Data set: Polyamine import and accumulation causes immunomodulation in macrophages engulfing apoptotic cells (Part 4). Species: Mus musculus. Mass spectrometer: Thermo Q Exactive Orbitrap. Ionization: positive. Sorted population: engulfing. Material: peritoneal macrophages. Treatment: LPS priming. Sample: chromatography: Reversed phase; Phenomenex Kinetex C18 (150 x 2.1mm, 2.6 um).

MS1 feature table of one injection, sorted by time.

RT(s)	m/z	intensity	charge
118	110.522	2.1e5	-
118	760.583	1.5e5	-
118	376.201	1.4e5	-
118	271.237	9.2e4	-
118	442.336	7.7e4	-
118	225.184	7.2e4	-
118	838.629	5.6e4	-
118	296.258	4.2e4	-
118	720.588	3.5e4	-
118	242.174	2.7e4	-
118	331.247	1.3e6	1
118	376.305	4.9e5	1
118	348.273	2.5e5	-
118	313.236	2.4e5	1
118	353.229	1.8e5	-
118	322.185	1.3e5	-
118	350.216	1.1e5	-
118	809.586	1.0e5	-
118	339.344	8.2e4	-
118	701.557	8.1e4	-
118	747.606	6.6e4	-
118	834.598	5.5e4	-
118	202.216	5.3e4	-
118	766.571	5.1e4	-
118	277.127	4.7e4	-
118	343.265	3.8e4	-
118	344.279	3.2e4	-
118	807.570	2.8e4	-
119	785.585	4.9e4	-
119	780.550	3.6e4	-
119	297.205	3.3e4	-
119	225.196	2.7e5	1
119	163.039	1.8e5	-
119	270.253	1.2e5	-
119	195.065	4.8e4	-
119	408.258	2.6e4	-
119	246.152	2.9e5	-
119	110.522	1.2e5	-
119	203.052	5.7e4	-
119	149.023	3.0e4	-
119	223.096	2.5e4	-
119	406.287	2.5e4	-
119	394.242	2.4e4	-
119	185.164	1.9e4	-
120	163.075	5.7e4	-
120	261.109	2.4e4	-
120	250.177	2.5e5	1
120	211.169	1.3e5	-
120	229.179	1.1e5	-
120	193.158	8.7e4	-
120	239.127	7.5e4	-
120	175.148	5.6e4	-
120	284.185	3.7e4	-
120	269.210	3.0e4	-
120	294.242	2.3e4	-
120	426.320	1.4e5	-
120	373.272	7.8e4	-
120	218.153	7.7e4	-
120	301.284	4.5e4	-
121	140.082	4.9e5	-
121	240.195	2.1e5	1
121	285.253	7.7e4	-
121	191.164	2.8e4	-
121	83.040	2.5e4	-
121	432.237	2.4e5	1
121	223.063	2.0e5	-
121	404.206	8.7e4	1
121	387.179	4.5e4	1
121	304.299	3.6e4	-
121	279.093	2.9e5	1
122	450.320	4.9e4	1
122	192.138	2.9e4	-
123	140.082	1.3e6	-
123	100.063	4.8e5	-
123	311.184	3.9e4	1
124	85.040	4.1e5	-
124	209.153	7.9e4	1
124	158.154	7.0e4	-
124	242.211	2.4e4	-
124	432.250	6.8e4	1
124	387.192	6.8e4	1
124	404.218	4.1e4	1
124	254.211	2.7e4	-
125	666.550	3.5e4	-
125	295.189	2.1e4	-
125	249.205	4.0e4	-
125	252.231	2.0e4	-
126	68.050	1.8e5	-
126	126.103	5.0e4	-
127	71.061	1.1e6	-
127	72.069	8.9e5	-
127	99.056	5.7e5	-
127	72.045	4.7e5	-
127	256.226	5.0e4	-
127	85.068	2.4e4	-
127	268.226	2.0e4	-
128	341.315	2.2e4	-
128	149.060	1.1e5	-
128	337.103	1.0e5	1
128	332.148	9.1e4	1
128	360.179	8.3e4	-
128	278.247	7.7e4	1
128	315.122	6.5e4	1
128	113.067	3.8e4	-
128	81.043	3.1e4	-
129	100.040	9.9e5	1
129	288.252	2.9e4	-
130	101.071	1.3e6	-
130	99.056	1.1e6	1
130	142.088	2.2e4	-
130	124.082	2.1e4	-
130	71.061	1.3e6	-
130	227.200	2.9e4	-
130	113.077	2.9e4	-
130	86.037	2.4e4	-
132	565.853	4.4e4	-
132	354.284	3.7e4	-
132	587.364	3.7e4	-
132	294.242	3.3e4	-
132	565.352	3.3e4	-
132	349.134	2.0e4	-
132	543.338	3.8e4	-
132	74.061	5.7e5	1
132	68.050	5.5e5	-
132	131.081	3.8e5	-
132	116.071	1.0e5	-
132	146.081	5.8e4	-
132	625.430	2.6e4	-
132	97.053	2.0e4	-
133	117.066	1.4e6	-
133	72.045	7.9e5	-
133	118.050	3.5e5	1
133	238.129	1.9e5	1
133	102.055	1.8e5	-
133	114.091	1.8e5	-
133	141.079	1.5e5	-
133	112.063	1.4e5	-
133	163.132	1.2e5	-
133	158.081	1.1e5	1
133	73.053	9.5e4	-
133	343.331	7.1e4	1
133	130.086	6.8e4	-
133	149.094	6.4e4	-
133	113.067	6.2e4	-
133	128.071	5.2e4	-
133	603.417	4.5e4	2
133	128.107	4.0e4	-
133	86.037	3.6e4	-
133	136.076	2.4e4	-
133	280.263	2.7e5	1
133	122.071	9.8e5	-
133	124.051	5.9e5	1
133	75.056	4.3e5	-
133	135.066	7.0e4	-
133	172.071	5.8e4	-
133	195.087	4.8e4	-
133	151.074	4.4e4	-
133	193.071	3.7e4	-
133	581.404	3.3e4	2
133	89.071	3.3e4	-
133	209.153	3.2e4	-
133	159.066	2.4e4	-
133	320.255	2.3e4	-
133	155.069	2.3e4	-
133	197.066	2.1e4	-
133	130.097	1.9e4	-
134	68.050	5.2e5	-
134	132.065	9.8e4	-
134	537.378	7.6e4	2
134	267.171	5.5e4	-
134	559.391	5.1e4	2
134	116.082	4.4e4	-
134	172.096	3.1e4	-
134	101.108	2.1e4	-
134	515.365	9.6e4	2
134	294.263	3.7e4	-
134	277.236	2.2e4	-
134	493.352	9.0e4	2
134	219.195	3.4e4	-
134	136.076	3.1e4	-
134	107.071	3.1e4	-
134	133.063	2.4e4	-
135	360.179	2.7e5	1
135	343.153	2.5e5	1
135	163.075	2.3e5	1
135	388.210	2.0e5	1
135	296.258	1.3e5	1
135	365.135	1.2e5	1
135	471.339	9.9e4	2
135	341.315	4.7e4	-
135	118.065	4.5e4	-
135	200.200	2.6e4	-
135	449.326	7.9e4	2
135	836.591	2.2e4	-
135	708.486	2.1e4	-
135	664.460	2.8e4	-
136	72.045	9.5e5	1
136	102.092	6.2e4	-
136	124.091	4.8e4	-
136	114.068	4.0e4	-
